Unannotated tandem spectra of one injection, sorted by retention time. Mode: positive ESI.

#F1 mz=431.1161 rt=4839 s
dominant (50-100%): m/z 320.9254
major (20-50%): m/z 237.1937,318.9333,375.2256,413.2885
minor (5-20%): m/z 208.9250,343.0916,414.3948
trace (0-5%): m/z 210.9655,320.1266,321.9570,403.1476

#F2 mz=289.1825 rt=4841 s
dominant (50-100%): m/z 172.9729,174.9155
major (20-50%): m/z 229.0366
minor (5-20%): m/z 106.0870,107.1229,116.9097,121.0290,138.9519,144.9426,152.1927,162.9752,173.9267,173.9736,190.9843,224.9678

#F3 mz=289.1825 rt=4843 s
dominant (50-100%): m/z 271.1900
major (20-50%): m/z 177.1781,229.1038,243.2035,253.2021,272.2889
minor (5-20%): m/z 107.1001,109.1374,163.1042,173.1172,175.1037,187.1605,190.9112,192.9553,215.1023,227.2338,229.9975,236.2938,242.3051,245.2641,246.1380,247.2196

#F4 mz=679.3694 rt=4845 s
dominant (50-100%): m/z 621.5582,662.6049
major (20-50%): m/z 661.5292
minor (5-20%): m/z 305.7095,317.1015,343.0543,393.2248,396.3952,531.4484,547.5321,556.0824,559.1910,581.6084,619.3340,623.8016,644.2063,645.7620,648.4722,651.6380,660.6513,669.7947,676.1799

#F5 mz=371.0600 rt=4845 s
dominant (50-100%): m/z 195.0376
minor (5-20%): m/z 116.9689,268.9519,310.9990,329.0097,371.0569
trace (0-5%): m/z 353.0465

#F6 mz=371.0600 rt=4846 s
dominant (50-100%): m/z 328.9578
major (20-50%): m/z 195.0079,259.0795,355.0541
minor (5-20%): m/z 128.9700,147.0749,294.9326,310.9286,352.9985
trace (0-5%): m/z 241.0846

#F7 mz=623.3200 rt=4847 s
dominant (50-100%): m/z 623.3215
major (20-50%): m/z 117.0109,417.1620
minor (5-20%): m/z 272.2104,280.1189,353.1915,361.1001,387.1536,433.1550,434.1597,435.1629,455.1333,510.1942,511.1943
trace (0-5%): m/z 147.0213,165.0326,223.0518,271.2092,336.1814,371.2008,429.0643,454.1300

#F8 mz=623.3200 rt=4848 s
dominant (50-100%): m/z 417.1218,567.2787
major (20-50%): m/z 511.3206
minor (5-20%): m/z 272.2285,273.2450,280.1482,335.1995,336.2103,337.2191,361.0918,433.2397,434.2157,510.2621,566.2839,567.8994
trace (0-5%): m/z 241.2602,271.1933,435.1374

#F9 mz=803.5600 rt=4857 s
dominant (50-100%): m/z 219.0892,220.0846,786.5546
major (20-50%): m/z 221.2723,785.8115
minor (5-20%): m/z 203.1654,204.1642,398.1827,522.0548,545.5789,562.2005,595.5240,617.2347,709.2352,710.3326,729.8755,730.5557,743.4691,744.6710,771.8920,774.0757,785.0996

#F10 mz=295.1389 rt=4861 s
dominant (50-100%): m/z 277.2755
major (20-50%): m/z 235.1991,237.0767
minor (5-20%): m/z 141.0627,159.0004,207.1293,222.0436,239.0405,251.2578,253.1437,259.2365,263.2510,267.2825,278.3055
trace (0-5%): m/z 199.2427,222.8236

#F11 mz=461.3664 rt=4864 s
dominant (50-100%): m/z 155.1713,289.1125,303.1467,307.1802
major (20-50%): m/z 85.1161,99.1361
minor (5-20%): m/z 83.0538,148.9986,321.1976,443.4189
trace (0-5%): m/z 289.9529,419.3913,444.3683

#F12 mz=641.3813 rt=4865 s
dominant (50-100%): m/z 194.9430,623.4744,624.6321
major (20-50%): m/z 283.2118,438.9615,583.7031
minor (5-20%): m/z 177.0779,217.2446,255.1365,271.1151,349.2435,447.1647,468.2809,495.9907,511.6783,553.3718,579.5746,584.3320,596.4470,599.4303,605.5964,606.4221

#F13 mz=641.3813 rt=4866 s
dominant (50-100%): m/z 195.0491,623.5335
major (20-50%): m/z 580.6566,581.4567,624.5211
minor (5-20%): m/z 266.2027,301.2082,313.0754,434.9872,453.5103,456.4504,481.2941,491.3254,496.4381,532.9011,565.6282,583.5242,584.3615,585.3174,596.8007,611.3865,622.5411

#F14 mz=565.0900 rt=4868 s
dominant (50-100%): m/z 309.3277,509.1890
major (20-50%): m/z 281.2767
minor (5-20%): m/z 271.1958,282.3012,310.2188,327.2879,335.1306,371.1107,547.0919,547.7012,548.3972
trace (0-5%): m/z 159.0052,279.1372,453.1870

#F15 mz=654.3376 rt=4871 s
dominant (50-100%): m/z 637.4051
minor (5-20%): m/z 597.3296,636.7449

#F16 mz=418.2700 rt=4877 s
dominant (50-100%): m/z 362.1613,400.3737,401.2671
major (20-50%): m/z 166.0451,191.1373,251.1355,305.0422,361.2039
minor (5-20%): m/z 187.1161,231.0440,233.1658,284.1369,296.1051,302.2145,306.1224,341.1990,358.2311,359.1294,388.1120,402.2825,403.2568,409.2097

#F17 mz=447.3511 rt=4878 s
dominant (50-100%): m/z 141.0830,289.0609
major (20-50%): m/z 85.0873,307.1714
minor (5-20%): m/z 99.1136,149.0504

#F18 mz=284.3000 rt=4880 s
dominant (50-100%): m/z 249.2601,267.2856
major (20-50%): m/z 266.2242
minor (5-20%): m/z 158.1882,248.2718,256.2920
trace (0-5%): m/z 228.2827

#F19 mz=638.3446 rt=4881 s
dominant (50-100%): m/z 526.1868,582.2501
major (20-50%): m/z 337.0257,393.0890,394.0924
minor (5-20%): m/z 147.1178,338.0293,469.1191,470.1260,525.1829,581.2474

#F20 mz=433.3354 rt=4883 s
dominant (50-100%): m/z 98.9850,149.0244
minor (5-20%): m/z 147.1171,208.9548,210.9523,244.9991,321.0291,377.0900
trace (0-5%): m/z 233.0485

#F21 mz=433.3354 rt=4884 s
dominant (50-100%): m/z 127.1561,141.0940,275.1131,289.0632,321.0014
major (20-50%): m/z 85.1156,149.0101,293.2501,307.1750,322.9541
minor (5-20%): m/z 99.0950,208.9805,210.9719,279.0723,321.9532,377.0983,415.3277,416.3495

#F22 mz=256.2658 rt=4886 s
dominant (50-100%): m/z 238.1662,239.1879
major (20-50%): m/z 102.1162,179.9938,200.2087,228.2411
minor (5-20%): m/z 71.0240,98.1230,99.0751,100.1185,114.0756,127.1193,128.0403,137.1392,142.1722,153.0098,168.1608,178.0937,186.0981,213.2675,214.1407,220.1059

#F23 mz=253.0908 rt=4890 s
dominant (50-100%): m/z 192.9685,210.9841,235.1111
major (20-50%): m/z 195.0400,197.1821
minor (5-20%): m/z 59.0691,137.1021,150.9210,168.9730,175.0502,177.1653,207.1876,217.2175
trace (0-5%): m/z 123.0772,183.1102,225.1692

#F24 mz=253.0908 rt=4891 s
dominant (50-100%): m/z 193.0515,210.9979,235.1053
major (20-50%): m/z 195.1108
minor (5-20%): m/z 123.1031,151.0001,153.0779,169.0603,177.0453,179.1884,197.2163,212.0565,221.1580,236.2067
trace (0-5%): m/z 206.2176,224.9875

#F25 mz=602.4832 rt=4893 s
dominant (50-100%): m/z 584.5601,585.5746
major (20-50%): m/z 156.1798,292.0937,332.2306,529.5275,551.4019,594.3611
minor (5-20%): m/z 215.1205,341.1239,346.1917,358.1618,424.4587,426.3274,434.3861,445.0341,474.4446,489.4115,525.5543,540.3071,555.5039,558.5725

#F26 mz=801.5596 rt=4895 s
dominant (50-100%): m/z 219.1316
major (20-50%): m/z 784.5734
minor (5-20%): m/z 728.3351,783.7041
trace (0-5%): m/z 203.0317,560.1568

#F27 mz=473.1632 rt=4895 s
dominant (50-100%): m/z 195.0374
major (20-50%): m/z 116.9690,237.0844
minor (5-20%): m/z 123.0834,166.8809,209.0325,270.9745,344.6880,401.3367,431.4300

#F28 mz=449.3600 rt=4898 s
dominant (50-100%): m/z 141.1100,142.0961,290.1750,291.2530,431.4603
major (20-50%): m/z 85.1175,289.2513,308.2435,309.1989
minor (5-20%): m/z 100.1182,143.1470,150.1699,163.2072,361.4331,389.3843,403.2889,413.4734,432.4050,433.3559
trace (0-5%): m/z 395.4017,415.5094

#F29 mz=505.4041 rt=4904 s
dominant (50-100%): m/z 487.4915,488.2907
major (20-50%): m/z 478.3090
minor (5-20%): m/z 209.0830,282.0094,388.1439,410.9239,413.2763,435.4781,445.4427,447.2995,469.5475,474.3212,489.1143
trace (0-5%): m/z 235.1544,245.1723,247.2822,269.7515,341.3428,357.2309,377.2858,417.3294

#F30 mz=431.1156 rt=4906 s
dominant (50-100%): m/z 98.9850
major (20-50%): m/z 208.9549
minor (5-20%): m/z 210.9515,316.9284
trace (0-5%): m/z 361.0286,413.0806

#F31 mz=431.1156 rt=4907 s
dominant (50-100%): m/z 320.9169
major (20-50%): m/z 237.0670,319.0103,375.2324,413.1242
minor (5-20%): m/z 208.8924,343.1662,371.2180,414.3654

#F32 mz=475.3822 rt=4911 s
dominant (50-100%): m/z 289.0461,317.1317,457.4176,458.2657
major (20-50%): m/z 99.0292,141.1859,303.1615,307.2086,335.2182
minor (5-20%): m/z 148.9868,155.1056,169.2091,207.0293,237.0689,238.1461,310.1084,313.1689,369.3661,419.2240,431.4812,439.4979,443.3333

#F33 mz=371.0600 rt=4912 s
dominant (50-100%): m/z 195.0377
minor (5-20%): m/z 116.9690,268.9520,310.9991,329.0098,371.0573
trace (0-5%): m/z 353.0466

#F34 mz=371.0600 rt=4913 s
dominant (50-100%): m/z 329.0107
major (20-50%): m/z 195.0043
minor (5-20%): m/z 259.2715,295.0073,310.9915,353.0822,355.1077

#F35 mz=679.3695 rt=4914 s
dominant (50-100%): m/z 661.5706,662.6475
major (20-50%): m/z 623.4451
minor (5-20%): m/z 251.1099,310.9522,352.1647,427.1724,451.2674,467.2583,503.3317,511.5713,517.2662,519.4600,535.4584,567.3619,596.6350,601.7792,605.6114,606.8451
trace (0-5%): m/z 295.1226,590.7771,607.4995

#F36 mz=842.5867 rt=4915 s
dominant (50-100%): m/z 824.7261
major (20-50%): m/z 541.3015,619.6797,667.3546,669.1831,696.4421,754.9641,782.2466,813.3578,826.5305
minor (5-20%): m/z 184.1619,507.7635,512.3680,538.5768,540.6793,561.2485,563.6055,599.5676,635.4370,660.5099,738.1801,780.8174

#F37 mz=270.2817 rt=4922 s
dominant (50-100%): m/z 158.0807
minor (5-20%): m/z 210.2371,253.1693
trace (0-5%): m/z 234.2973

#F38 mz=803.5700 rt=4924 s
dominant (50-100%): m/z 219.1172,220.1676,785.9393
major (20-50%): m/z 221.0611,561.1231,709.2946,784.9435,786.5925
minor (5-20%): m/z 203.1370,477.3621,513.0928,547.4343,562.2026,674.3828,687.6642,730.5646,742.6403,759.5629,769.6305,787.4298
trace (0-5%): m/z 293.2241,575.7191

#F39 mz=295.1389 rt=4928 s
dominant (50-100%): m/z 277.2998
major (20-50%): m/z 235.0727,237.0974
minor (5-20%): m/z 207.1140,217.2291,221.2362,253.1293,267.1974,278.2895
trace (0-5%): m/z 233.1506,247.0759

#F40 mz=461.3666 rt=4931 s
dominant (50-100%): m/z 141.0831,289.1031,303.1523
major (20-50%): m/z 85.1100,155.1580,307.1830,321.2271,443.3770
minor (5-20%): m/z 113.1538,149.0731,288.0603,289.7205,444.4118
trace (0-5%): m/z 419.4344

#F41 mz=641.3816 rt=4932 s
dominant (50-100%): m/z 195.0983,624.6580
major (20-50%): m/z 283.2466,583.3464,622.6443,623.5376
minor (5-20%): m/z 163.0961,182.9769,191.1057,195.9546,311.2251,371.1594,395.6829,409.2114,411.2332,441.5380,469.3332,494.8393,529.2485,557.4388,567.0734,581.6331

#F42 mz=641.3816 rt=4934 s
dominant (50-100%): m/z 195.0469
major (20-50%): m/z 283.3193,623.0840,623.8768,624.5969
minor (5-20%): m/z 267.2345,313.2827,341.2536,353.4138,419.1431,467.2951,473.2737,496.7635,524.2914,556.5615,558.4818,561.7943,565.4250,581.4500,583.3299,585.5085,620.3724

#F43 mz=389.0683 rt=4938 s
dominant (50-100%): m/z 371.1764
major (20-50%): m/z 372.3633
minor (5-20%): m/z 137.0582,221.1759,231.1835,249.2863,262.8991,277.1966,324.3488,329.1718,332.1770,333.1539,342.3494,360.3325
trace (0-5%): m/z 285.2973,326.3708,331.2462,344.1193

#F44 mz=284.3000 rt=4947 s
dominant (50-100%): m/z 267.2567
major (20-50%): m/z 248.2306,249.2445,266.2745
minor (5-20%): m/z 214.2496,247.2832,256.3089

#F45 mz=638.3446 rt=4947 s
dominant (50-100%): m/z 582.2504
major (20-50%): m/z 526.1871
minor (5-20%): m/z 393.0897,394.0924,525.1838,581.2482

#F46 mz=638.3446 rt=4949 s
dominant (50-100%): m/z 582.3270
minor (5-20%): m/z 581.3427,583.2775,621.2277

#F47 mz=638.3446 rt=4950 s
dominant (50-100%): m/z 582.2942
minor (5-20%): m/z 581.3148,621.3560
trace (0-5%): m/z 583.2512

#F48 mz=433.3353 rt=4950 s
dominant (50-100%): m/z 98.9850,149.0244
major (20-50%): m/z 210.9524
minor (5-20%): m/z 147.1178,208.9558,244.9987,321.0310,377.0941
trace (0-5%): m/z 165.9731,195.0097,261.1208,382.4532

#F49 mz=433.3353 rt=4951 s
dominant (50-100%): m/z 127.1087,141.0367,275.0748,289.1297
major (20-50%): m/z 293.1370,320.8668,322.8525,415.4246
minor (5-20%): m/z 148.9645,279.2001,307.2184,318.9373,321.7686,377.0823,416.3375

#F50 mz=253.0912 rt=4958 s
dominant (50-100%): m/z 193.0762,211.0106,235.2348
major (20-50%): m/z 195.0696
minor (5-20%): m/z 109.1304,147.1030,151.0707,174.9689,176.9998,217.2429
trace (0-5%): m/z 165.2022,168.9830,205.2284

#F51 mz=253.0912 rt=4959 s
dominant (50-100%): m/z 193.0229,210.9857,235.1601
major (20-50%): m/z 195.0109
minor (5-20%): m/z 59.0433,123.1511,151.1663,169.0507,175.1551,197.2460,211.8376,217.2766,221.2682,224.9983
trace (0-5%): m/z 177.0769,203.0554,218.1059

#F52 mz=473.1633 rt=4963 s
dominant (50-100%): m/z 195.0381
major (20-50%): m/z 116.9689
minor (5-20%): m/z 130.1066,237.0846,363.6995

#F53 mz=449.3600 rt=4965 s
dominant (50-100%): m/z 141.1261,142.0894,290.2680,291.2510,308.2717
major (20-50%): m/z 289.2701,309.1654,431.4417,432.3158
minor (5-20%): m/z 86.1212,143.0880,149.0859,150.0988,361.3586,389.3006,390.3646,393.2205
trace (0-5%): m/z 235.1724,239.2708,267.0648,307.1818,417.2273

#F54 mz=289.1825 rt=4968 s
dominant (50-100%): m/z 172.9728,174.9157
minor (5-20%): m/z 98.9851,106.0866,116.9099,121.0291,125.0004,144.9411,145.8943,162.9746,173.9749,175.9308,190.9839,202.9321,224.9671,229.0366,245.9452,271.2044
trace (0-5%): m/z 175.8415

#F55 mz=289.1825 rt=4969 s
dominant (50-100%): m/z 229.0382,230.1673,271.2704
major (20-50%): m/z 247.1765
minor (5-20%): m/z 89.1183,97.0712,107.1249,139.1471,147.1589,163.2144,175.1808,179.1759,203.1754,205.2468,228.2058,231.0614,243.2352,245.1746,253.2559,272.3280
trace (0-5%): m/z 215.1626,233.2296

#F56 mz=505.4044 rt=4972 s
dominant (50-100%): m/z 488.4298
minor (5-20%): m/z 281.3297,283.2508,419.3535,420.0300,445.4530,447.2532,459.3716,478.2386,489.3582,497.4741
trace (0-5%): m/z 123.0806,251.1382,334.0253,431.4118,483.7453

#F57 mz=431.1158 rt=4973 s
dominant (50-100%): m/z 98.9850
minor (5-20%): m/z 195.0363,208.9547,210.9511,316.9287,361.0298
trace (0-5%): m/z 413.0791

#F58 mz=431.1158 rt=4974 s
dominant (50-100%): m/z 237.1345,320.8839
major (20-50%): m/z 318.8893
minor (5-20%): m/z 195.0903,210.9058,343.0218,375.1989,413.3464,414.2042
trace (0-5%): m/z 208.9945,341.0968,396.1095

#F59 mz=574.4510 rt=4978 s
dominant (50-100%): m/z 128.1357,556.4902
major (20-50%): m/z 292.9260,346.3543,514.5335,538.5432,557.5254
minor (5-20%): m/z 145.0220,156.1087,229.1796,243.2239,321.2144,368.3089,430.3573,431.7655,434.2092,440.3733,447.5260,461.4126,486.1987,492.3538,510.4579

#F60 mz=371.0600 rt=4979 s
dominant (50-100%): m/z 195.0378
minor (5-20%): m/z 116.9690,268.9521,310.9993,329.0099,371.0574
trace (0-5%): m/z 353.0468

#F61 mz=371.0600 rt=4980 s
dominant (50-100%): m/z 328.9871
major (20-50%): m/z 195.0249
minor (5-20%): m/z 259.1082,294.9438,311.0150,353.0290,355.0771
trace (0-5%): m/z 268.8981,329.6662

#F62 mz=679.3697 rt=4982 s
dominant (50-100%): m/z 661.6511,662.5508
minor (5-20%): m/z 310.3393,323.1248,325.2618,335.1172,371.3942,397.3578,441.2853,455.3398,469.3329,502.2166,536.5627,546.4695,568.4899,575.2048,578.7814,619.2427,621.2133,623.4216,643.5479,670.5386

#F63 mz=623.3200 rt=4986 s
dominant (50-100%): m/z 623.3208
major (20-50%): m/z 117.0109,417.1615,434.1607
minor (5-20%): m/z 147.1173,271.2065,272.2113,273.2139,336.1838,353.1908,361.0978,387.1509,429.0698,433.1566,435.1608,511.1953
trace (0-5%): m/z 159.0217,215.0847,216.1487,279.1172,280.1215,510.1917

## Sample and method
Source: Mus musculus
Instrument: LTQ Orbitrap Velos
Preparation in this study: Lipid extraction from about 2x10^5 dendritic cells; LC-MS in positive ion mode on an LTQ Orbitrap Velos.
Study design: Lipidomics of mouse dendritic cells infected with wild-type West Nile virus (NY strain), compared with mock-inoculated and untreated cells. Cells were sampled over a time course from 0 to 24 hours with two biological replicates per condition.
Sample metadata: material: dendritic cells; method: lipidomics, positive mode, LTQ Orbitrap Velos; time: 24 h; treatment: West Nile virus wild type (WNV-NY)
Project: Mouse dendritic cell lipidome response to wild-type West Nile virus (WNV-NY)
